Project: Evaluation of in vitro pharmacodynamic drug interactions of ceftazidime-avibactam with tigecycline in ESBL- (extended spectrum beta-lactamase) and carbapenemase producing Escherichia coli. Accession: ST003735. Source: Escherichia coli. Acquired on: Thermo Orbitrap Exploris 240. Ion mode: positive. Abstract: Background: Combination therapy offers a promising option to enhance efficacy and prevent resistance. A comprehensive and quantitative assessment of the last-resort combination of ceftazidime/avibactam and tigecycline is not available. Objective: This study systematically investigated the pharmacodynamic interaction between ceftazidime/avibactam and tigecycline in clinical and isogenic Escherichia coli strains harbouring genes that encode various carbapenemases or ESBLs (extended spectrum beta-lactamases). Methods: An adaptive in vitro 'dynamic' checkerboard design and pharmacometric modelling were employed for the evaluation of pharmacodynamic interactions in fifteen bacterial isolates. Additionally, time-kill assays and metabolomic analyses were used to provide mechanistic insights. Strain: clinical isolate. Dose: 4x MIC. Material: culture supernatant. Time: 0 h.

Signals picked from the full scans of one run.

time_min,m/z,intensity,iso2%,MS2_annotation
0.01,116.0704,2.5e7,-,
0.01,122.0809,1.5e7,-,
0.02,122.0809,1.5e7,-,
0.09,122.0809,1.5e7,-,
0.12,116.0704,2.4e7,-,
0.12,132.1017,8.2e6,-,
0.17,122.0809,1.5e7,-,
0.18,116.0704,2.4e7,-,
0.35,116.0704,2.5e7,-,
0.44,116.0704,2.3e7,-,
0.44,122.0810,1.4e7,-,
0.55,116.0704,2.5e7,-,
0.55,122.0809,1.5e7,-,
0.63,116.0704,2.4e7,-,
0.63,122.0809,1.4e7,-,
0.75,663.4522,2.0e7,11,
0.75,296.2579,1.2e7,-,C18H34NO2+
0.77,280.2630,9.5e6,-,C18H34NO+
0.77,326.3775,8.3e6,3,C22H48N+
0.78,116.0704,2.1e7,-,
0.81,370.2695,1.2e7,-,C19H36N3O4+
0.83,340.2226,8.2e6,8,C17H30N3O4+
0.83,227.1751,8.2e6,-,C12H23N2O2+
0.84,439.2910,1.2e8,-,C22H39N4O5+
0.84,211.1438,2.4e7,-,
0.84,427.2911,1.2e7,-,C21H39N4O5+
0.84,491.2858,1.0e7,-,C25H39N4O6+
0.86,342.2019,4.3e7,-,C16H28N3O5+
0.86,356.2176,1.4e7,-,C17H30N3O5+
0.86,197.1282,1.1e7,-,
0.90,100.0755,1.6e7,-,
0.92,195.1125,1.0e7,-,C10H15N2O2+
0.92,275.2073,1.0e7,-,
0.95,116.0704,2.4e7,-,
0.95,122.0809,1.7e7,-,
1.00,344.2538,9.1e7,2,
1.00,342.2381,8.1e7,2,
1.00,685.4844,1.7e7,-,
1.00,687.5006,1.2e7,8,
1.01,100.0755,4.1e7,-,
1.01,671.4690,1.1e7,7,
1.03,245.1856,2.0e8,1,C12H25N2O3+
1.03,328.2225,7.2e7,1,
1.03,279.1698,3.2e7,-,
1.04,316.2226,2.0e7,-,C15H30N3O4+
1.09,100.0755,4.9e7,-,
1.13,100.0755,4.8e7,-,
1.18,116.0704,2.5e7,-,
1.18,122.0809,1.7e7,-,
1.30,100.0755,2.4e7,-,
1.37,116.0704,2.5e7,-,
1.40,122.0809,1.6e7,-,
1.43,116.0704,2.2e7,-,
1.47,100.0755,4.0e7,-,
1.47,116.0704,2.0e7,-,
1.51,251.1498,8.1e7,-,
1.54,271.2012,4.6e7,-,C14H27N2O3+
1.54,241.1545,1.5e7,-,C12H21N2O3+
1.55,257.1856,7.5e7,-,C13H25N2O3+
1.55,100.0755,6.4e7,-,
1.55,305.1855,2.6e7,-,
1.55,227.1388,2.5e7,-,C11H19N2O3+
1.55,158.1173,1.5e7,-,
1.55,289.1579,1.1e7,-,C13H25N2O3S+
1.55,368.2539,7.9e6,-,C19H34N3O4+
1.57,291.1699,1.8e7,-,C16H23N2O3+
1.57,354.2383,1.3e7,-,C18H32N3O4+
1.57,275.1422,7.8e6,-,C12H23N2O3S+
1.60,116.0704,2.1e7,-,
1.64,359.1807,8.6e6,-,C16H27N2O7+
1.68,340.2225,1.0e7,-,
1.69,342.2018,2.0e8,1,C16H28N3O5+
1.69,255.1700,3.7e7,-,C13H23N2O3+
1.69,356.2175,2.9e7,-,
1.69,321.1804,2.8e7,-,C17H25N2O4+
1.69,376.1861,2.3e7,-,
1.69,584.3279,2.3e7,-,
1.69,118.0860,1.6e7,15,C5H12NO2+
1.69,374.1740,1.6e7,-,C16H28N3O5S+
1.69,259.1649,1.6e7,-,C12H23N2O4+
1.69,277.1178,1.5e7,-,C14H17N2O4+
1.69,132.1017,1.4e7,-,C6H14NO2+
1.69,218.2111,1.4e7,-,
1.69,316.1287,1.3e7,-,
1.69,307.1648,1.3e7,-,C16H23N2O4+
1.69,386.2280,1.0e7,-,
1.69,261.1229,9.0e6,-,C14H17N2O3+
1.69,439.2545,8.9e6,-,C21H35N4O6+
1.69,360.1912,8.2e6,-,C19H26N3O4+
1.69,166.0860,8.2e6,-,C9H12NO2+
1.69,183.0914,8.0e6,-,
1.71,586.3799,2.0e7,-,
1.71,392.2539,1.3e7,-,
1.71,155.0813,1.2e7,-,C7H11N2O2+
1.71,358.2696,1.2e7,-,
1.71,489.3064,1.1e7,-,C26H41N4O5+
1.72,245.0951,2.8e7,5,
1.72,181.0969,1.2e7,-,C9H13N2O2+
1.72,489.2733,1.1e7,-,
1.74,329.2259,8.8e6,-,
1.75,116.0704,2.3e7,-,
1.75,199.1075,1.5e7,-,C9H15N2O3+
1.78,441.3065,9.5e7,3,C22H41N4O5+
1.78,385.1965,9.4e6,-,
1.84,289.1542,3.1e7,1,C16H21N2O3+
1.84,88.1119,9.8e6,-,
1.87,245.0951,1.9e7,4,
1.94,485.2598,6.6e7,3,
1.94,243.1336,6.1e7,1,
1.94,241.1544,2.0e7,-,C12H21N2O3+
2.08,594.3963,1.0e7,7,
2.08,376.2225,8.8e6,-,
2.09,344.2537,2.9e8,2,
2.09,687.5001,4.6e7,8,
2.09,227.1751,1.4e7,-,C12H23N2O2+
2.09,122.0809,1.3e7,-,
2.11,116.0704,3.8e7,-,
2.12,572.4007,9.2e6,-,
2.15,685.4845,3.3e7,-,
2.22,342.2382,2.5e8,1,
2.22,683.4687,2.3e7,-,
2.26,279.1698,1.7e8,1,
2.28,122.0809,1.3e7,-,
2.29,136.0615,2.6e7,-,C5H6N5+
2.35,122.0809,1.2e7,-,
2.39,427.2909,1.8e7,3,C21H39N4O5+
2.40,371.1808,1.1e7,-,
2.43,615.3585,9.3e6,9,
2.45,86.0962,2.0e7,-,C5H12N+
2.45,313.1542,1.4e7,-,
2.46,245.1855,7.1e8,1,
2.51,275.1386,1.3e7,-,C15H19N2O3+
2.54,330.2382,9.8e6,-,
2.55,413.2753,2.4e7,3,C20H37N4O5+
2.57,440.2944,1.9e7,2,
2.57,122.0809,1.3e7,-,
2.58,116.0704,2.3e7,-,
2.63,439.2908,7.6e7,-,C22H39N4O5+
2.63,86.0962,1.6e7,-,C5H12N+
2.65,137.0455,1.1e7,-,
2.71,328.2224,2.5e8,1,
2.71,655.4374,1.9e7,-,
2.81,279.1697,1.8e8,1,
2.85,116.0704,2.2e7,-,
2.86,369.1651,9.8e6,-,C17H25N2O7+
2.94,251.1498,2.7e8,-,
2.94,471.2442,1.1e7,4,C21H35N4O8+
2.97,491.2856,2.2e7,-,C25H39N4O6+
2.97,116.0704,2.1e7,-,
2.97,408.2487,8.1e6,4,
3.02,265.1542,1.6e8,1,C14H21N2O3+
3.03,394.2331,3.0e7,2,
3.06,231.1700,1.9e8,-,ValylIsoleucine; C11H22N2O3 [M+H]+
3.09,104.1068,1.9e7,-,Choline; C5H14NO [M]+
3.15,235.1186,3.6e7,-,C11H15N4O2+
3.15,114.0660,2.9e7,-,
3.17,104.1068,2.9e7,-,Choline; C5H14NO [M]+
3.17,314.2069,8.8e6,-,
3.18,114.0660,2.9e7,-,
3.22,263.1420,7.0e7,5,C11H23N2O3S+
3.26,269.1062,3.9e7,5,C11H17N4O2S+
3.29,104.1068,5.9e7,-,Choline; C5H14NO [M]+
3.38,116.0704,2.3e7,-,
3.42,544.3695,1.2e7,-,
3.46,104.1068,1.6e8,-,
3.49,104.1068,1.8e8,-,
3.52,122.0809,1.1e7,-,
3.52,631.4375,9.0e6,8,
3.54,316.2224,1.1e8,1,
3.54,199.1438,1.0e7,-,C10H19N2O2+
3.57,104.1068,1.6e8,-,
3.60,546.3852,1.6e7,-,
3.62,336.1912,2.9e7,-,
3.62,72.0806,2.1e7,-,
3.62,231.1773,9.6e6,-,
3.63,231.1619,9.6e6,-,
3.65,247.1073,1.0e7,-,C13H15N2O3+
3.66,237.1342,1.5e7,-,
3.69,231.1699,1.0e9,1,C11H23N2O3+
3.69,235.1185,8.1e7,1,C11H15N4O2+
3.69,116.0704,2.0e7,-,
3.71,270.1920,2.7e8,-,C12H24N5O2+
3.72,130.0972,1.7e7,-,C5H12N3O+
3.74,70.0649,1.1e7,-,
3.77,491.2856,8.1e6,-,C25H39N4O6+
3.77,231.1639,7.9e6,-,
3.80,130.0973,8.1e6,-,C5H12N3O+
3.83,122.0809,1.2e7,-,
3.86,304.1763,2.1e7,1,
3.88,314.2069,4.1e7,2,C15H28N3O4+
3.93,166.0860,8.9e6,-,C9H12NO2+
3.99,326.2069,2.1e7,-,C16H28N3O4+
3.99,122.0809,1.2e7,-,
4.03,132.1016,5.9e7,-,C6H14NO2+
4.05,510.3277,1.4e7,5,
4.08,166.0860,1.4e7,-,
4.14,229.1467,9.0e6,-,
4.17,265.1542,9.0e7,-,
4.17,360.1913,1.1e7,-,
4.19,263.1421,3.4e7,6,C11H23N2O3S+
